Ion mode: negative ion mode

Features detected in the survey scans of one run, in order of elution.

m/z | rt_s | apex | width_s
160.892 | 856 | 1.8e1 | 8
136.889 | 857 | 1.2e1 | 5
240.866 | 857 | 6.1e0 | 9
831.491 | 859 | 1.5e1 | 7
143.900 | 859 | 8.1e0 | 6
299.256 | 859 | 6.1e0 | 10
154.948 | 860 | 6.1e0 | 9
145.899 | 861 | 8.1e0 | 4
158.893 | 862 | 1.2e1 | 10
826.564 | 863 | 3.0e0 | 6
144.884 | 864 | 1.7e1 | 8
199.846 | 864 | 9.1e0 | 4
129.931 | 864 | 6.1e0 | 12
137.011 | 864 | 6.1e0 | 6
713.181 | 865 | 1.9e1 | 10
177.860 | 866 | 5.0e0 | 11
182.988 | 867 | 6.0e0 | 19
549.179 | 871 | 2.3e1 | 4
593.175 | 871 | 1.5e1 | 9
136.895 | 871 | 1.1e1 | 17
132.868 | 874 | 6.1e0 | 5
159.895 | 875 | 2.0e1 | 9
515.238 | 875 | 1.0e1 | 7
122.969 | 876 | 1.5e1 | 11
101.936 | 876 | 1.2e1 | 7
831.507 | 876 | 8.1e0 | 7
271.226 | 876 | 5.1e0 | 14
125.934 | 877 | 8.1e0 | 8
154.951 | 877 | 5.1e0 | 12
832.480 | 877 | 5.1e0 | 10
134.891 | 879 | 1.7e1 | 8
158.892 | 879 | 1.5e1 | 12
171.097 | 879 | 7.1e0 | 6
142.889 | 880 | 1.5e1 | 8
198.897 | 881 | 1.2e1 | 6
293.180 | 881 | 1.1e1 | 11
551.178 | 884 | 2.1e1 | 16
146.900 | 885 | 1.3e1 | 46
240.870 | 885 | 1.1e1 | 6
159.895 | 886 | 2.1e1 | 8
158.896 | 886 | 2.0e1 | 7
174.864 | 886 | 1.4e1 | 16
154.950 | 886 | 9.1e0 | 5
515.243 | 887 | 1.6e1 | 14
101.930 | 887 | 1.2e1 | 11
550.176 | 888 | 1.2e1 | 11
734.491 | 888 | 8.1e0 | 11
925.223 | 889 | 1.8e1 | 7
125.929 | 889 | 1.4e1 | 9
211.134 | 889 | 1.2e1 | 11
588.185 | 890 | 2.2e1 | 17
353.207 | 891 | 2.4e1 | 6
593.159 | 891 | 2.0e1 | 7
158.890 | 891 | 1.7e1 | 6
238.866 | 891 | 1.5e1 | 6
501.131 | 891 | 5.1e0 | 5
590.150 | 892 | 9.1e0 | 13
101.937 | 893 | 1.0e1 | 12
148.901 | 893 | 6.5e0 | 9
280.238 | 895 | 2.3e1 | 24
160.936 | 895 | 1.5e1 | 13
587.147 | 895 | 1.2e1 | 5
714.181 | 896 | 1.2e1 | 11
339.126 | 897 | 1.7e1 | 10
172.962 | 897 | 7.1e0 | 9
547.179 | 898 | 2.0e1 | 7
180.941 | 898 | 6.9e0 | 11
240.870 | 899 | 1.4e1 | 9
200.850 | 899 | 1.0e1 | 10
171.100 | 899 | 7.1e0 | 8
156.897 | 900 | 3.2e1 | 32
114.936 | 900 | 2.3e1 | 16
143.900 | 900 | 1.7e1 | 6
125.904 | 900 | 9.3e0 | 6
178.847 | 901 | 1.7e1 | 8
293.178 | 901 | 1.4e1 | 14
180.857 | 901 | 9.2e0 | 24
260.826 | 902 | 2.2e1 | 15
134.896 | 902 | 2.1e1 | 47
186.936 | 902 | 5.1e0 | 5
713.187 | 903 | 2.9e1 | 19
118.927 | 903 | 2.2e1 | 26
134.899 | 903 | 2.0e1 | 8
501.142 | 903 | 8.5e0 | 8
234.870 | 903 | 6.7e0 | 9
132.870 | 904 | 6.1e0 | 8
146.898 | 905 | 2.8e1 | 14
142.889 | 905 | 2.3e1 | 16
200.897 | 905 | 2.0e1 | 15
926.245 | 905 | 1.7e1 | 12
114.934 | 906 | 2.3e1 | 12
790.219 | 906 | 6.1e0 | 10
122.971 | 907 | 9.1e0 | 6
198.898 | 907 | 8.1e0 | 11
425.112 | 908 | 8.5e0 | 4
164.896 | 909 | 2.6e1 | 29
262.819 | 909 | 2.0e1 | 15
485.291 | 910 | 2.6e1 | 23
148.904 | 910 | 1.7e1 | 6
200.861 | 910 | 1.5e1 | 6
256.818 | 910 | 1.3e1 | 11
637.162 | 910 | 1.3e1 | 6
136.893 | 911 | 8.1e0 | 11
238.869 | 912 | 2.2e1 | 10
169.875 | 912 | 1.4e1 | 14
302.785 | 912 | 1.1e1 | 10
575.075 | 912 | 7.1e0 | 13
883.962 | 912 | 4.1e0 | 4
169.879 | 913 | 2.2e1 | 43
125.899 | 913 | 9.1e0 | 7
178.842 | 914 | 1.9e1 | 5
242.871 | 914 | 1.0e1 | 7
274.803 | 914 | 7.1e0 | 7
802.563 | 914 | 5.1e0 | 10
146.899 | 916 | 3.1e1 | 38
258.820 | 916 | 1.2e1 | 7
101.935 | 917 | 2.4e1 | 27
199.854 | 917 | 2.1e1 | 16
143.898 | 917 | 1.7e1 | 14
148.901 | 917 | 1.3e1 | 28
118.928 | 918 | 1.4e1 | 11
261.829 | 918 | 1.2e1 | 8
184.889 | 918 | 6.6e0 | 14
485.283 | 919 | 2.4e1 | 13
134.897 | 919 | 2.2e1 | 11
234.817 | 919 | 7.7e0 | 15
448.261 | 920 | 1.8e1 | 16
140.901 | 920 | 1.8e1 | 6
237.867 | 920 | 1.4e1 | 7
178.885 | 920 | 4.8e0 | 10
176.847 | 921 | 1.3e1 | 6
637.149 | 922 | 1.7e1 | 7
714.186 | 923 | 2.2e1 | 20
113.927 | 923 | 2.1e1 | 9
114.939 | 923 | 1.8e1 | 15
145.898 | 923 | 1.5e1 | 7
161.895 | 924 | 3.2e1 | 54
164.895 | 924 | 3.0e1 | 38
926.228 | 924 | 2.5e1 | 10
240.875 | 924 | 2.2e1 | 10
114.935 | 925 | 2.0e1 | 21
805.213 | 925 | 1.0e1 | 10
306.783 | 925 | 7.1e0 | 5
144.894 | 927 | 2.6e1 | 11
180.842 | 927 | 1.6e1 | 7
1001.257 | 927 | 1.1e1 | 4
190.891 | 927 | 9.9e0 | 28
517.134 | 927 | 8.2e0 | 8
925.244 | 928 | 3.2e1 | 12
154.947 | 928 | 9.1e0 | 25
503.152 | 928 | 7.7e0 | 7
102.937 | 928 | 3.6e0 | 5
176.851 | 931 | 1.6e1 | 17
167.879 | 931 | 1.4e1 | 12
471.327 | 931 | 1.0e1 | 7
169.882 | 932 | 1.7e1 | 14
258.821 | 932 | 1.5e1 | 9
259.822 | 932 | 1.4e1 | 7
242.875 | 932 | 1.3e1 | 6
308.780 | 934 | 4.1e0 | 5
118.930 | 935 | 1.3e1 | 11
136.894 | 935 | 1.0e1 | 14
260.816 | 936 | 1.8e1 | 6
123.904 | 936 | 1.3e1 | 32
293.179 | 937 | 1.6e1 | 12
485.291 | 938 | 2.7e1 | 10
125.928 | 938 | 9.6e0 | 6
325.187 | 939 | 2.8e1 | 8
113.929 | 940 | 1.5e1 | 9
709.528 | 941 | 1.0e1 | 9
1002.251 | 941 | 1.0e1 | 11
167.876 | 942 | 1.7e1 | 21
176.845 | 942 | 1.5e1 | 5
234.875 | 942 | 9.1e0 | 8
144.892 | 943 | 2.6e1 | 10
199.850 | 943 | 2.3e1 | 6
190.890 | 943 | 1.3e1 | 5
142.890 | 944 | 1.7e1 | 14
805.216 | 944 | 1.1e1 | 11
448.257 | 944 | 9.1e0 | 13
187.893 | 944 | 7.1e0 | 9
399.124 | 944 | 4.1e0 | 7
200.861 | 945 | 2.7e1 | 14
219.981 | 946 | 5.1e0 | 8
143.898 | 948 | 1.6e1 | 8
421.236 | 948 | 7.1e0 | 11
259.819 | 949 | 8.7e0 | 8
179.859 | 949 | 5.1e0 | 11
200.854 | 950 | 3.0e1 | 13
148.900 | 951 | 1.2e1 | 5
593.164 | 951 | 1.1e1 | 19
714.187 | 952 | 2.9e1 | 23
199.852 | 952 | 2.5e1 | 9
158.891 | 952 | 1.7e1 | 4
256.819 | 952 | 8.1e0 | 15
926.241 | 953 | 3.1e1 | 35
180.844 | 954 | 1.7e1 | 11
123.902 | 954 | 1.7e1 | 13
485.296 | 955 | 2.2e1 | 15
715.172 | 955 | 1.5e1 | 8
236.821 | 955 | 6.7e0 | 10
158.896 | 956 | 2.5e1 | 6
167.880 | 956 | 1.5e1 | 15
168.991 | 956 | 7.1e0 | 6
695.558 | 956 | 7.1e0 | 6
293.182 | 957 | 1.5e1 | 9
102.936 | 957 | 7.1e0 | 7
144.888 | 958 | 2.6e1 | 24
161.897 | 958 | 2.5e1 | 10
134.866 | 958 | 1.1e1 | 6
148.903 | 958 | 1.0e1 | 8
114.935 | 959 | 1.8e1 | 34
397.228 | 959 | 8.4e0 | 8
637.150 | 960 | 1.1e1 | 11
1002.252 | 960 | 9.1e0 | 11
101.935 | 961 | 2.7e1 | 21
159.896 | 961 | 2.6e1 | 10
169.878 | 961 | 1.9e1 | 7
234.823 | 961 | 1.6e1 | 26
167.877 | 961 | 1.3e1 | 14
237.870 | 961 | 9.1e0 | 8
812.220 | 961 | 5.1e0 | 6
162.893 | 962 | 3.2e1 | 19
325.185 | 962 | 2.8e1 | 39
164.895 | 962 | 2.1e1 | 11
132.926 | 962 | 1.2e1 | 12
178.841 | 963 | 3.1e1 | 20
100.970 | 963 | 9.1e0 | 7
125.903 | 964 | 1.4e1 | 11
118.929 | 964 | 1.3e1 | 27
265.151 | 965 | 7.1e0 | 11
148.900 | 965 | 6.1e0 | 4
171.875 | 965 | 5.1e0 | 4
183.859 | 965 | 4.1e0 | 12
102.935 | 966 | 8.1e0 | 10
421.227 | 966 | 5.1e0 | 6
1001.244 | 967 | 1.1e1 | 9
125.933 | 967 | 8.1e0 | 11
307.794 | 967 | 5.1e0 | 7
156.899 | 968 | 2.3e1 | 10
143.897 | 968 | 1.4e1 | 6
154.947 | 968 | 9.1e0 | 19
322.786 | 968 | 7.1e0 | 7
593.137 | 969 | 1.4e1 | 8
240.865 | 969 | 7.6e0 | 8
723.598 | 969 | 7.1e0 | 8
696.517 | 969 | 5.1e0 | 7
134.894 | 970 | 2.2e1 | 16
118.925 | 970 | 1.3e1 | 5
685.188 | 970 | 8.1e0 | 4
167.879 | 971 | 1.6e1 | 11
180.845 | 971 | 1.5e1 | 13
517.136 | 971 | 1.0e1 | 7
353.202 | 971 | 9.1e0 | 12
276.784 | 971 | 4.1e0 | 5
164.899 | 972 | 2.1e1 | 5
156.896 | 972 | 1.4e1 | 17
776.462 | 972 | 4.1e0 | 6
178.845 | 973 | 3.1e1 | 13
159.895 | 973 | 2.1e1 | 23
161.891 | 973 | 1.7e1 | 10
283.778 | 973 | 7.3e0 | 9
599.380 | 973 | 7.1e0 | 8
114.937 | 975 | 1.2e1 | 21
425.107 | 976 | 1.0e1 | 16
245.815 | 976 | 9.1e0 | 10
320.707 | 976 | 5.1e0 | 8
144.887 | 977 | 1.9e1 | 11
118.929 | 977 | 1.3e1 | 17
114.932 | 977 | 1.0e1 | 12
169.985 | 977 | 7.1e0 | 9
713.186 | 978 | 3.2e1 | 19
1001.271 | 978 | 8.1e0 | 7
183.851 | 978 | 4.6e0 | 9
234.822 | 979 | 2.9e1 | 18
246.822 | 982 | 8.1e0 | 12
638.556 | 982 | 3.0e0 | 8
299.781 | 983 | 1.4e1 | 13
164.895 | 984 | 1.5e1 | 7
381.705 | 984 | 1.2e1 | 9
425.097 | 984 | 1.1e1 | 8
483.638 | 984 | 1.1e1 | 10
235.825 | 984 | 9.1e0 | 13
457.331 | 984 | 8.1e0 | 10
281.782 | 984 | 8.0e0 | 9
123.904 | 984 | 7.1e0 | 6
284.789 | 984 | 4.1e0 | 8
927.252 | 985 | 8.1e0 | 6
184.862 | 986 | 1.8e1 | 9
161.895 | 986 | 1.4e1 | 8
132.921 | 986 | 9.1e0 | 8
135.901 | 986 | 9.1e0 | 9
326.189 | 986 | 5.1e0 | 11
637.146 | 987 | 1.1e1 | 15
145.896 | 987 | 6.1e0 | 10
113.928 | 988 | 2.7e1 | 67
242.824 | 988 | 1.0e1 | 12
282.798 | 989 | 3.0e0 | 10
501.141 | 990 | 2.0e1 | 12
156.892 | 990 | 1.5e1 | 8
161.892 | 990 | 1.1e1 | 13
148.899 | 990 | 7.1e0 | 10
154.949 | 990 | 7.1e0 | 8
681.515 | 990 | 7.1e0 | 8
166.992 | 990 | 5.1e0 | 7
384.716 | 991 | 2.6e1 | 7
593.168 | 991 | 9.1e0 | 7
486.297 | 991 | 6.1e0 | 9
183.861 | 991 | 6.1e0 | 7
262.778 | 991 | 5.1e0 | 9
113.926 | 992 | 2.8e1 | 7
220.826 | 992 | 1.0e1 | 14
483.656 | 992 | 9.1e0 | 7
230.983 | 992 | 3.0e0 | 9
293.176 | 993 | 1.7e1 | 15
926.244 | 993 | 1.4e1 | 12
381.711 | 993 | 1.2e1 | 10
451.326 | 993 | 4.1e0 | 7
125.904 | 993 | 3.0e0 | 7
176.844 | 994 | 1.2e1 | 11
169.986 | 994 | 8.4e0 | 11
201.857 | 995 | 2.8e1 | 16
236.821 | 995 | 1.0e1 | 7
265.146 | 995 | 7.1e0 | 11
171.880 | 995 | 6.1e0 | 5
132.995 | 995 | 5.1e0 | 18
326.184 | 995 | 4.1e0 | 6
485.282 | 996 | 2.5e1 | 14
160.890 | 996 | 1.9e1 | 8
159.898 | 996 | 1.6e1 | 8
198.863 | 996 | 1.5e1 | 7
142.883 | 996 | 1.4e1 | 12
114.935 | 996 | 1.2e1 | 11
260.818 | 996 | 7.8e0 | 13
178.841 | 997 | 1.3e1 | 8
180.840 | 997 | 1.1e1 | 8
216.862 | 997 | 1.0e1 | 10
184.864 | 998 | 2.2e1 | 23
385.721 | 998 | 9.1e0 | 7
125.899 | 998 | 4.1e0 | 8
133.916 | 999 | 5.1e0 | 10
182.988 | 1000 | 2.9e1 | 9
125.931 | 1000 | 9.1e0 | 12
130.995 | 1000 | 4.1e0 | 10
278.791 | 1000 | 4.1e0 | 4
325.190 | 1003 | 2.6e1 | 9
467.405 | 1003 | 6.1e0 | 7
190.893 | 1003 | 6.1e0 | 6
1001.265 | 1003 | 6.1e0 | 9
143.896 | 1003 | 5.6e0 | 9
101.935 | 1004 | 3.2e1 | 75
201.860 | 1004 | 2.5e1 | 10
160.894 | 1004 | 1.6e1 | 11
278.989 | 1004 | 7.1e0 | 6
125.934 | 1004 | 6.1e0 | 4
234.818 | 1005 | 1.0e1 | 7
162.897 | 1006 | 1.4e1 | 9
691.541 | 1006 | 7.1e0 | 11
130.995 | 1006 | 4.1e0 | 10
158.889 | 1007 | 9.1e0 | 7
593.152 | 1008 | 1.1e1 | 9
187.888 | 1008 | 4.1e0 | 7
293.184 | 1010 | 2.4e1 | 12
178.841 | 1010 | 1.9e1 | 14
425.106 | 1010 | 1.5e1 | 20
159.893 | 1010 | 1.5e1 | 57
167.878 | 1010 | 1.1e1 | 7
185.866 | 1010 | 9.1e0 | 9
805.639 | 1010 | 4.1e0 | 8
353.198 | 1011 | 4.1e0 | 7
594.177 | 1012 | 4.1e0 | 11
203.866 | 1012 | 3.0e0 | 11
437.349 | 1013 | 2.2e1 | 5
485.297 | 1013 | 2.1e1 | 13
383.342 | 1013 | 5.9e0 | 7
425.112 | 1014 | 1.5e1 | 14
182.989 | 1015 | 3.1e1 | 13
216.860 | 1015 | 1.3e1 | 6
102.934 | 1015 | 1.1e1 | 31
218.822 | 1015 | 6.1e0 | 4
691.528 | 1016 | 7.1e0 | 11
713.188 | 1017 | 2.3e1 | 11
161.893 | 1018 | 1.7e1 | 6
118.930 | 1018 | 1.2e1 | 32
160.893 | 1018 | 1.2e1 | 13
180.841 | 1018 | 9.6e0 | 9
258.981 | 1018 | 5.1e0 | 10
201.857 | 1019 | 2.9e1 | 13
178.845 | 1020 | 2.5e1 | 14
161.887 | 1020 | 1.4e1 | 8
216.851 | 1020 | 1.2e1 | 7
245.823 | 1020 | 6.1e0 | 14
144.883 | 1022 | 2.4e1 | 13
198.865 | 1023 | 1.7e1 | 25
142.881 | 1023 | 1.6e1 | 6
202.859 | 1023 | 1.2e1 | 8
384.713 | 1024 | 2.1e1 | 16
167.879 | 1025 | 1.1e1 | 10
691.548 | 1025 | 1.0e1 | 6
218.832 | 1025 | 7.1e0 | 7
